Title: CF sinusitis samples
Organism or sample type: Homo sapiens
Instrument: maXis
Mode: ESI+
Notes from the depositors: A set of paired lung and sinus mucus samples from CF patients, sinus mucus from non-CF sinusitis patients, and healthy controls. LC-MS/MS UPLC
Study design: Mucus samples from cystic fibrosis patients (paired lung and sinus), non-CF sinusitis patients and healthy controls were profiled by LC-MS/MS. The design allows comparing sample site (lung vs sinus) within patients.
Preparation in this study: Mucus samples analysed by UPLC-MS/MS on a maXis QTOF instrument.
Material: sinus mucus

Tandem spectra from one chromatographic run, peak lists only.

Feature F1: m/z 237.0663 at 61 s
#MZ	RA
96.9963	0.41
101.9497	0.48
112.9920	0.50
115.0080	1.00
120.9532	0.41
122.9471	0.45
133.0181	0.67
138.9686	0.44
158.9691	0.85
161.0130	0.97
176.9798	0.53
179.0267	0.41
188.9233	0.35
218.9393	0.56

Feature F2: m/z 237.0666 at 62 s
#MZ	RA
96.9983	0.30
101.9518	0.35
115.0073	0.88
116.0148	0.24
133.0211	0.52
140.9603	0.49
150.9566	0.24
158.9692	0.50
161.0132	1.00
176.9800	0.48
179.0223	0.46
199.0032	0.23
200.9292	0.34
234.9372	0.31

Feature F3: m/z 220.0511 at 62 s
#MZ	RA
101.9510	1.00
112.9919	0.44
115.0092	0.43
116.9298	0.42
128.8984	0.40
133.0208	0.39
134.9210	0.41
134.9404	0.46
142.9651	0.43
152.9511	0.44
158.9654	0.41
179.0334	0.38
195.9102	0.53
196.9394	0.38

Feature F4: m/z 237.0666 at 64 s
#MZ	RA
100.9369	0.23
115.0075	1.00
122.9509	0.24
123.0398	0.24
132.9839	0.24
133.0175	0.92
134.9414	0.35
140.9582	0.33
151.0284	0.41
161.0140	0.40
176.9804	0.35
179.0247	0.49
182.9200	0.33
200.9260	0.35

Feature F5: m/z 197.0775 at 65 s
#MZ	RA
107.0277	0.20
114.9519	0.20
116.9322	0.31
122.9487	0.23
134.9927	0.22
138.9505	0.49
140.9582	0.36
152.9563	0.33
156.9627	1.00
157.9683	0.20
158.9680	0.27
161.9579	0.21
163.0589	0.24
174.9744	0.72

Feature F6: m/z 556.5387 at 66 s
#MZ	RA
406.3351	0.53
424.4776	0.45
434.8918	0.53
442.4822	0.75
450.1324	0.49
451.4904	0.45
485.8735	0.52
487.6914	0.53
498.5051	1.00
499.0014	0.51
499.4789	0.48
503.3649	0.47
512.8033	0.44
518.5164	0.81

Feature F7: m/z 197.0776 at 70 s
#MZ	RA
101.9503	0.41
116.9341	0.32
117.9327	0.21
118.9355	0.21
134.9469	0.20
138.9528	0.76
139.0296	0.38
140.9595	0.36
156.9628	1.00
158.9724	0.28
161.9021	0.21
166.9678	0.23
174.9721	0.70
194.9087	0.20

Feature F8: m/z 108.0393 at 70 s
#MZ	RA
97.9906	1.00

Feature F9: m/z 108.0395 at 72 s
#MZ	RA
97.9946	1.00
98.0832	0.51

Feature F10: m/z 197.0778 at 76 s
#MZ	RA
108.0534	0.27
112.9443	0.32
120.9591	0.33
122.9502	0.28
134.9441	0.65
138.9510	0.62
140.9587	0.64
152.9585	0.30
156.9632	1.00
158.9705	0.30
174.9748	0.91
175.9753	0.39
176.9768	0.30
179.9613	0.41

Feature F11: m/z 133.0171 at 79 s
#MZ	RA
110.9817	0.60
112.9909	0.47
115.0202	0.45
116.9320	1.00
120.0842	0.47
124.9768	0.72

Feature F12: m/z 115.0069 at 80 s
#MZ	RA
97.0008	0.90
97.9946	1.00
